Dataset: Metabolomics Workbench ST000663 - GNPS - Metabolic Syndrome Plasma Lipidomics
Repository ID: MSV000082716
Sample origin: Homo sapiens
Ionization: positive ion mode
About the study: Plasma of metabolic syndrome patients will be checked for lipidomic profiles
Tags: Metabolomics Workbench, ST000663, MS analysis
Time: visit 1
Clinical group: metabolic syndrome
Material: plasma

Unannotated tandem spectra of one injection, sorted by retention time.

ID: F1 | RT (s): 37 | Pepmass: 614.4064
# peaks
119.0876;16
142.1591;408
198.1320;115
199.1376;74
200.2025;644
200.2289;68
415.2140;117
614.4077;999
$$$$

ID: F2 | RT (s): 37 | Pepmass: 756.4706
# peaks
119.0861;26
281.1332;31
282.1165;39
342.2631;999
415.2130;116
415.2292;25
432.2384;126
434.2473;29
438.2038;39
756.4804;107
$$$$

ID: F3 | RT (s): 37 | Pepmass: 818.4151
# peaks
105.0731;24
119.0870;162
281.1380;43
387.1803;162
404.1870;159
404.2325;65
415.2106;999
432.2391;313
774.4427;26
818.4211;97
$$$$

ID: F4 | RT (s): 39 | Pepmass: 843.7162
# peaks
412.3080;275
415.2095;999
416.2191;972
428.2323;245
432.2325;363
432.2492;199
433.2396;369
437.1967;583
438.1937;230
453.1656;468
$$$$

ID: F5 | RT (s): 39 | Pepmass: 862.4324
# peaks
119.0863;111
133.0668;36
281.1377;59
295.1218;35
297.1357;153
415.2113;999
431.1996;161
431.2200;37
432.2367;456
448.2318;128
$$$$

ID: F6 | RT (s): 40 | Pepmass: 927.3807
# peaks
453.1489;36
513.1776;999
867.3651;123
927.3800;351
$$$$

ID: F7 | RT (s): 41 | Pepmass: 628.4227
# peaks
156.1751;758
214.2170;976
355.0601;114
371.0970;62
415.2079;106
423.0012;49
555.0926;168
611.1561;451
611.2352;45
628.4172;999
$$$$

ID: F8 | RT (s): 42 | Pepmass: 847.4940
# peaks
119.0865;162
120.0895;49
135.0809;53
281.1386;94
282.1418;44
295.1177;24
415.2109;999
416.2154;952
432.2375;397
433.2420;391
$$$$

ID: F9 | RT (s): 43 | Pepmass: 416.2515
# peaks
91.0558;28
107.0865;26
119.0866;999
120.0898;619
133.0658;23
135.0810;101
136.0844;61
281.1392;21
282.1414;34
$$$$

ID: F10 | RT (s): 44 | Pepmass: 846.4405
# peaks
119.0864;126
135.0809;44
281.1388;98
295.1182;24
397.2012;27
415.2110;999
432.2381;377
846.4406;115
$$$$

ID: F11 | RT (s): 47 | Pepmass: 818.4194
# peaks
119.0863;84
135.0813;20
281.1394;43
331.1316;150
387.1949;999
404.2206;208
415.2124;678
432.2384;254
801.3976;44
818.4232;258
$$$$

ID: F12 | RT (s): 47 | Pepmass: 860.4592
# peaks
119.0867;88
133.1028;61
281.1406;48
295.1561;27
415.2151;287
429.2289;999
432.2419;111
445.2467;35
446.2549;578
860.4532;213
$$$$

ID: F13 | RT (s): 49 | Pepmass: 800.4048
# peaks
119.0858;123
135.0808;31
281.1375;62
295.1163;24
313.1203;122
369.1831;492
386.2081;221
415.2102;999
432.2357;261
800.4152;111
$$$$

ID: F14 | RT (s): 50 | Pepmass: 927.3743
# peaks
379.1137;26
453.1589;262
513.1779;999
513.2371;22
867.3592;574
927.3748;282
$$$$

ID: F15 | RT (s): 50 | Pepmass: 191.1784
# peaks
91.0564;350
119.0848;292
121.0991;159
121.1117;202
133.0996;348
135.0977;122
135.1185;920
149.1292;176
149.1429;144
191.1820;999
$$$$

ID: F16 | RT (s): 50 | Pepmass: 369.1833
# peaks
83.0512;70
150.0287;23
157.0965;32
175.0148;51
193.0830;53
227.0493;67
257.0599;193
313.1199;999
327.0800;46
369.1872;534
$$$$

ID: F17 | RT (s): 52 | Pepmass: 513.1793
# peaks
185.0115;26
233.0466;45
245.0422;39
247.0633;27
289.0711;28
319.0871;67
379.1097;121
453.1594;552
471.1677;65
513.1793;999
$$$$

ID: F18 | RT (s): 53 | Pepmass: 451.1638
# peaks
165.0325;100
175.0160;110
313.1131;122
331.1277;456
377.0904;203
387.1848;158
395.0987;236
433.1480;117
434.1828;210
451.1608;999
$$$$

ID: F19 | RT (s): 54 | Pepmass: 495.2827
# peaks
59.0637;106
88.1126;24
117.0091;27
332.1286;68
378.1074;24
453.1625;27
495.2856;999
$$$$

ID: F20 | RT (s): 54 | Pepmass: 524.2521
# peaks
313.1195;23
331.1322;181
339.0402;23
377.0904;87
387.1889;105
395.1011;217
433.1548;149
451.1627;999
507.2267;48
524.2556;51
$$$$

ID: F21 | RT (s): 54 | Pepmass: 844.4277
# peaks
119.0860;135
133.0637;61
279.1238;200
281.1403;85
395.1895;59
413.1942;737
415.2102;999
430.2219;133
432.2368;304
844.4267;290
$$$$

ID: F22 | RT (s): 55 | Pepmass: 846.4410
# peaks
119.0858;101
135.0805;26
281.1381;73
415.2113;999
432.2374;274
846.4415;104
$$$$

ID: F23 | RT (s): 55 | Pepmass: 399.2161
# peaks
119.0854;999
147.0816;145
235.1481;472
256.9629;120
299.1530;185
338.9631;193
338.9849;141
339.2164;105
339.2357;105
399.2123;181
$$$$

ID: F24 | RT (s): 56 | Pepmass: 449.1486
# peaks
163.0121;29
260.9978;186
337.0168;127
337.0258;141
393.0873;999
449.1502;949
$$$$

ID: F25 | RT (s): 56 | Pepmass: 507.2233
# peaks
119.0883;83
331.1252;243
339.2526;105
395.1009;228
451.1632;999
$$$$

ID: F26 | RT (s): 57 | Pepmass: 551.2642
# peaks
59.0605;289
417.0531;462
431.1767;235
483.1430;248
488.2144;999
491.1610;250
509.1721;510
515.3722;513
$$$$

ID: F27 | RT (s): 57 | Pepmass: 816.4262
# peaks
119.0855;99
133.0638;112
251.1277;414
281.1378;96
385.2007;334
402.2270;177
415.2121;999
432.2379;334
439.2470;62
816.4272;257
$$$$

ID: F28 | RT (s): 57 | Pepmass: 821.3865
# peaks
407.1828;805
437.1927;999
821.3843;270
$$$$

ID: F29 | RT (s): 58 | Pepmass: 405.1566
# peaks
129.0686;72
133.0681;73
134.0684;86
175.0167;340
293.0332;259
298.9695;55
332.1415;58
349.0952;999
388.1941;94
405.1601;735
$$$$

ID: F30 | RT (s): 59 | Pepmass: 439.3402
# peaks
119.0882;999
133.0653;271
214.9535;454
256.9656;215
261.1112;705
304.1364;117
318.9642;120
403.3060;359
421.2501;207
421.3279;184
$$$$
